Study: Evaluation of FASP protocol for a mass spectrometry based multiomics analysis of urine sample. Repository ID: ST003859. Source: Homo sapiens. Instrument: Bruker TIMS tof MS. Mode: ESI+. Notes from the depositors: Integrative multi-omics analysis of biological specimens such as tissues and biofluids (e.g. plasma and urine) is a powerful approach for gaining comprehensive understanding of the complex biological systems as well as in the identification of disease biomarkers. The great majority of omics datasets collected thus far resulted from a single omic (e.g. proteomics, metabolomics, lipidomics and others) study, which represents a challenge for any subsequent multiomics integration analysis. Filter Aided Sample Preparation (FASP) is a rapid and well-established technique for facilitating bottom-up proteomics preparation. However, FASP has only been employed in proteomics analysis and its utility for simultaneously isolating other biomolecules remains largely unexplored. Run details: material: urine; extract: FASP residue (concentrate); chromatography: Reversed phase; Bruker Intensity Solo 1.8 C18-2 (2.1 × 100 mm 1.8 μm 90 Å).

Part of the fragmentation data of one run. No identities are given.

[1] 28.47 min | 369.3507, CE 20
strong (>30%): 61.039 45.039 121.062 59.030 85.102 261.994 265.901 126.948 133.099
medium (5-30%): 133.919 158.033 169.029

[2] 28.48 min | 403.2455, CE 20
strong (>30%): 54.414 56.511 74.336 83.260 106.423 205.733

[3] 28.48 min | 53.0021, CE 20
strong (>30%): 42.522

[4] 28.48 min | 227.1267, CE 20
strong (>30%): 160.908
medium (5-30%): 203.529

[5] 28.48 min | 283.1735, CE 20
strong (>30%): 57.070 88.077 55.053 41.039 184.039 45.033 53.002 166.958 111.114 212.201 135.116
medium (5-30%): 89.059 142.122 107.085 226.028 184.951 43.017 57.078 110.604 173.924 218.783 238.354 260.754 277.745

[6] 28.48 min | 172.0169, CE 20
strong (>30%): 68.962

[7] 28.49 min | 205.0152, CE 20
strong (>30%): 71.951 46.995
medium (5-30%): 58.561 99.847 160.731

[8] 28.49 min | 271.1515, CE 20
strong (>30%): 55.933 41.041 150.915 67.051 183.913 59.051 134.995 135.117
medium (5-30%): 218.983 250.940

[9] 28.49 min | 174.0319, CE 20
strong (>30%): 62.720 150.757

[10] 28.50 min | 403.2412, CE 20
strong (>30%): 57.078 57.070 403.245 255.902
medium (5-30%): 216.197 133.856 161.819 235.090

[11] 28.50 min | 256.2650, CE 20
strong (>30%): 256.263 40.890 148.791 239.632

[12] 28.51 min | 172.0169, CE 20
strong (>30%): 59.049
medium (5-30%): 57.049 150.063

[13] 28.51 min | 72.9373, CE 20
strong (>30%): 73.385

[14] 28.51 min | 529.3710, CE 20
strong (>30%): 45.037 438.954 441.318 264.880
medium (5-30%): 70.939 226.187 283.106 325.898 334.288 340.240 437.184

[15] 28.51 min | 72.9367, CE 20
strong (>30%): 55.934 53.038

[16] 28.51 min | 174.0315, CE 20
strong (>30%): 55.934 72.985
medium (5-30%): 67.919

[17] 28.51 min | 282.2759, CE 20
strong (>30%): 43.054 55.054 61.040 43.017 179.119 45.032 210.104 56.950
medium (5-30%): 226.215

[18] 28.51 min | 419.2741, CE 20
strong (>30%): 419.273 160.989 328.058
medium (5-30%): 203.992 263.293 344.777

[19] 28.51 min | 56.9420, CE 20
strong (>30%): 55.935 81.842 91.852 140.527

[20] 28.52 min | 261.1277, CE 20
strong (>30%): 117.935 261.127 100.931
medium (5-30%): 130.937

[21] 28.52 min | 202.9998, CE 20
strong (>30%): 84.959 56.941 114.982
medium (5-30%): 53.886 116.520 169.246

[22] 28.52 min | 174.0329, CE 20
strong (>30%): 85.063 133.102 55.934
medium (5-30%): 110.058

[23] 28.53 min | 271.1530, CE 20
strong (>30%): 55.055 55.935 57.071
medium (5-30%): 194.936 57.044 163.039

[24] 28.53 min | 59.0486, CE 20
strong (>30%): 50.012

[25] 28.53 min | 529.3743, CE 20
strong (>30%): 291.232 294.741 403.235 435.274 436.204
medium (5-30%): 132.950 145.842 273.323 293.342 359.142 474.759

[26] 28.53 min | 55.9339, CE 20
strong (>30%): 55.933
medium (5-30%): 43.518

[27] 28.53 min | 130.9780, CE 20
strong (>30%): 109.076

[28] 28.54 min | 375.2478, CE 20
strong (>30%): 375.249
medium (5-30%): 316.904 198.930
weak (<5%): 97.039 163.027 291.348 325.308 360.108

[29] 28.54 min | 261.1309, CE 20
strong (>30%): 57.069 60.987 126.918
medium (5-30%): 83.543 145.735

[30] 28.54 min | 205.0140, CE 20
strong (>30%): 56.941

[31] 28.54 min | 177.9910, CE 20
strong (>30%): 112.991
medium (5-30%): 46.392 53.745 92.176 101.411 106.788 110.532 127.464 143.678 154.067 171.598

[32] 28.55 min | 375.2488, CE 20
strong (>30%): 375.247 231.866
medium (5-30%): 313.884 315.262 237.830 350.356

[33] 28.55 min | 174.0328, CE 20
strong (>30%): 106.992
medium (5-30%): 97.558

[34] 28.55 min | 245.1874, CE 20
strong (>30%): 43.054 71.085
medium (5-30%): 227.254

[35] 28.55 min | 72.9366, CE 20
strong (>30%): 55.934 72.937

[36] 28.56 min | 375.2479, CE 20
strong (>30%): 375.249
weak (<5%): 69.506 177.009

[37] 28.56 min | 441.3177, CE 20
strong (>30%): 45.033 147.081 89.060 271.150 320.887 441.319
medium (5-30%): 205.882 165.092 57.069 112.884 397.835

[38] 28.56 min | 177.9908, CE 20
strong (>30%): 56.935 55.935 56.965
medium (5-30%): 46.209 84.357 96.289

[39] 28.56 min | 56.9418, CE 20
strong (>30%): 56.964 55.936
medium (5-30%): 57.429

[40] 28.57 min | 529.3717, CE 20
strong (>30%): 51.061 55.991 341.912 488.897

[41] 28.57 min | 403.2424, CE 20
strong (>30%): 204.900 234.864 263.944 115.953 238.883
medium (5-30%): 251.737

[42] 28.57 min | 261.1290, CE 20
strong (>30%): 97.969 59.989 195.935 261.128 72.936 155.028 168.975 203.855
medium (5-30%): 76.974 229.813

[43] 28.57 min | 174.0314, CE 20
strong (>30%): 43.054 56.963 55.933
medium (5-30%): 44.095

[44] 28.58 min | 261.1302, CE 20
strong (>30%): 261.128 157.972 131.002 56.941 178.961
medium (5-30%): 72.054

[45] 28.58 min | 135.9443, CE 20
strong (>30%): 72.984 125.701

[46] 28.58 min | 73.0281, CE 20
strong (>30%): 50.534 52.219

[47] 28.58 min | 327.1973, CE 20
strong (>30%): 45.033
medium (5-30%): 40.257 92.984 271.631

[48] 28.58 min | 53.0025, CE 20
strong (>30%): 53.002
medium (5-30%): 52.949

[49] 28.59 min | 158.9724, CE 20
strong (>30%): 55.932 56.942 54.948
medium (5-30%): 102.812 138.422

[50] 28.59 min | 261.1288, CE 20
strong (>30%): 102.947 173.025 261.132
medium (5-30%): 191.390

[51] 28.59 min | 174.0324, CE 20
strong (>30%): 114.948
medium (5-30%): 60.097
